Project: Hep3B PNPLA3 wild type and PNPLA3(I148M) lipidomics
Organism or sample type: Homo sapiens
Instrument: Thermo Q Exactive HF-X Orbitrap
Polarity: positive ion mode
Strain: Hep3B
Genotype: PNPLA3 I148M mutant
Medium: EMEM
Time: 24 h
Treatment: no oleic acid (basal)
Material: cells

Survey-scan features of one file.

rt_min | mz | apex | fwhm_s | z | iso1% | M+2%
21.70 | 1010.910 | 4.9e6 | 6 | 1 | 73 | -
21.70 | 1338.271 | 3.3e6 | 4 | - | - | -
21.71 | 1300.261 | 4.6e6 | 4 | 1 | 83 | -
21.71 | 383.367 | 4.1e6 | 4 | - | - | -
21.71 | 1531.431 | 3.3e6 | 4 | 1 | 73 | -
21.71 | 759.676 | 3.2e6 | 15 | 1 | 39 | -
21.71 | 1993.973 | 2.9e6 | 4 | - | - | -
21.71 | 1352.293 | 2.6e6 | 9 | - | - | -
21.71 | 628.499 | 8.7e5 | 122 | - | - | -
21.71 | 686.657 | 7.7e5 | 9 | - | - | -
21.73 | 972.894 | 4.3e6 | 10 | 1 | 80 | -
21.73 | 758.681 | 3.9e6 | 5 | - | - | -
21.73 | 1316.296 | 3.9e6 | 4 | 1 | 89 | 45
21.73 | 1332.235 | 3.0e6 | 5 | - | - | -
21.73 | 680.634 | 2.9e6 | 4 | - | - | -
21.73 | 1331.229 | 1.7e6 | 7 | - | - | -
21.73 | 1950.865 | 1.6e6 | 4 | - | - | -
21.73 | 302.790 | 9.3e5 | 14 | - | - | -
21.74 | 674.671 | 4.9e6 | 5 | - | - | -
21.74 | 313.288 | 3.8e6 | 6 | 1 | 23 | -
21.74 | 371.434 | 3.8e6 | 7 | - | - | -
21.74 | 367.286 | 3.3e6 | 8 | - | - | -
21.74 | 1982.920 | 3.1e6 | 4 | - | - | -
21.74 | 746.683 | 2.2e6 | 4 | - | - | -
21.74 | 205.195 | 2.2e6 | 6 | - | - | -
21.74 | 368.280 | 1.0e6 | 7 | - | - | -
21.74 | 584.473 | 1.0e6 | 57 | - | - | -
21.74 | 1006.859 | 1.0e6 | 21 | - | - | -
21.74 | 359.294 | 8.8e5 | 5 | - | - | -
21.76 | 247.242 | 6.0e6 | 6 | 1 | 22 | -
21.76 | 273.257 | 5.7e6 | 6 | 1 | 26 | -
21.76 | 229.195 | 5.4e6 | 6 | - | - | -
21.76 | 233.226 | 5.1e6 | 7 | 1 | 24 | -
21.76 | 201.164 | 5.0e6 | 6 | - | - | -
21.76 | 203.179 | 4.9e6 | 5 | - | - | -
21.76 | 217.195 | 4.4e6 | 6 | - | - | -
21.76 | 261.257 | 4.1e6 | 5 | - | - | -
21.76 | 245.226 | 2.9e6 | 6 | - | - | -
21.76 | 214.361 | 2.7e6 | 5 | - | - | -
21.76 | 299.273 | 2.4e6 | 6 | - | - | -
21.76 | 219.760 | 2.1e6 | 4 | - | - | -
21.76 | 327.304 | 2.0e6 | 5 | - | - | -
21.76 | 221.226 | 1.9e6 | 7 | - | - | -
21.76 | 1354.300 | 1.9e6 | 7 | - | - | -
21.76 | 255.210 | 1.8e6 | 8 | - | - | -
21.76 | 285.257 | 1.6e6 | 6 | - | - | -
21.76 | 207.210 | 1.5e6 | 5 | - | - | -
21.76 | 231.210 | 1.3e6 | 5 | - | - | -
21.76 | 372.446 | 1.3e6 | 6 | - | - | -
21.76 | 219.649 | 1.2e6 | 4 | - | - | -
21.76 | 219.872 | 1.2e6 | 4 | - | - | -
21.77 | 219.211 | 5.0e6 | 6 | - | - | -
21.77 | 218.977 | 2.6e6 | 4 | - | - | -
21.77 | 235.242 | 1.7e6 | 6 | - | - | -
21.77 | 218.866 | 1.7e6 | 4 | - | - | -
21.77 | 386.377 | 1.6e6 | 6 | - | - | -
21.77 | 230.198 | 1.6e6 | 5 | - | - | -
21.77 | 271.242 | 1.3e6 | 5 | - | - | -
21.77 | 249.257 | 1.2e6 | 8 | - | - | -
21.77 | 330.054 | 6.1e5 | 4 | - | - | -
21.79 | 673.588 | 3.2e6 | 7 | 1 | 51 | -
21.79 | 651.607 | 2.5e6 | 5 | 1 | 55 | -
21.79 | 219.089 | 1.7e6 | 4 | - | - | -
21.79 | 723.511 | 1.1e6 | 27 | 1 | 72 | -
21.79 | 708.608 | 9.2e5 | 4 | - | - | -
21.80 | 1324.181 | 3.4e6 | 5 | 1 | 115 | -
21.80 | 1975.792 | 2.2e6 | 3 | - | - | -
21.80 | 1995.850 | 1.7e6 | 4 | 1 | 162 | -
21.80 | 724.660 | 1.1e6 | 6 | - | - | -
21.80 | 665.460 | 6.1e5 | 18 | - | - | -
21.82 | 1062.940 | 2.1e6 | 4 | 1 | 73 | -
21.83 | 1300.261 | 5.6e6 | 4 | 1 | 73 | -
21.83 | 1276.191 | 2.8e6 | 4 | 1 | 116 | -
21.83 | 700.607 | 1.5e6 | 192 | - | - | -
21.83 | 1333.245 | 1.3e6 | 8 | - | - | -
21.83 | 725.612 | 1.1e6 | 8 | - | - | -
21.83 | 998.909 | 1.1e6 | 4 | - | - | -
21.83 | 970.880 | 9.0e5 | 4 | - | - | -
21.85 | 663.453 | 3.9e6 | 78 | 1 | 51 | -
21.85 | 1397.281 | 1.3e6 | 9 | 1 | 97 | 54
21.85 | 314.325 | 4.9e5 | 12 | - | - | -
21.86 | 1036.925 | 4.1e6 | 14 | - | - | -
21.86 | 1896.744 | 3.2e6 | 4 | 1 | 181 | -
21.86 | 1034.910 | 2.3e6 | 8 | 1 | 80 | -
21.86 | 737.695 | 1.6e6 | 4 | - | - | -
21.86 | 369.479 | 1.3e6 | 4 | - | - | -
21.86 | 644.494 | 8.1e5 | 191 | - | - | -
21.86 | 591.571 | 6.4e5 | 6 | - | - | -
21.86 | 241.195 | 6.2e5 | 6 | - | - | -
21.86 | 367.335 | 5.8e5 | 8 | - | - | -
21.86 | 698.644 | 4.8e5 | 6 | - | - | -
21.88 | 210.306 | 3.7e6 | 4 | - | - | -
21.88 | 1272.153 | 3.4e6 | 6 | 1 | 95 | 60
21.88 | 1931.819 | 3.2e6 | 6 | 1 | 137 | 96
21.88 | 210.417 | 2.8e6 | 4 | - | - | -
21.88 | 210.194 | 2.7e6 | 4 | 3 | 48 | -
21.88 | 993.934 | 2.6e6 | 5 | 1 | 74 | -
21.88 | 210.312 | 1.7e6 | 5 | - | - | -
21.88 | 864.837 | 1.5e6 | 8 | 1 | 64 | -
21.88 | 658.510 | 1.4e6 | 225 | - | - | -
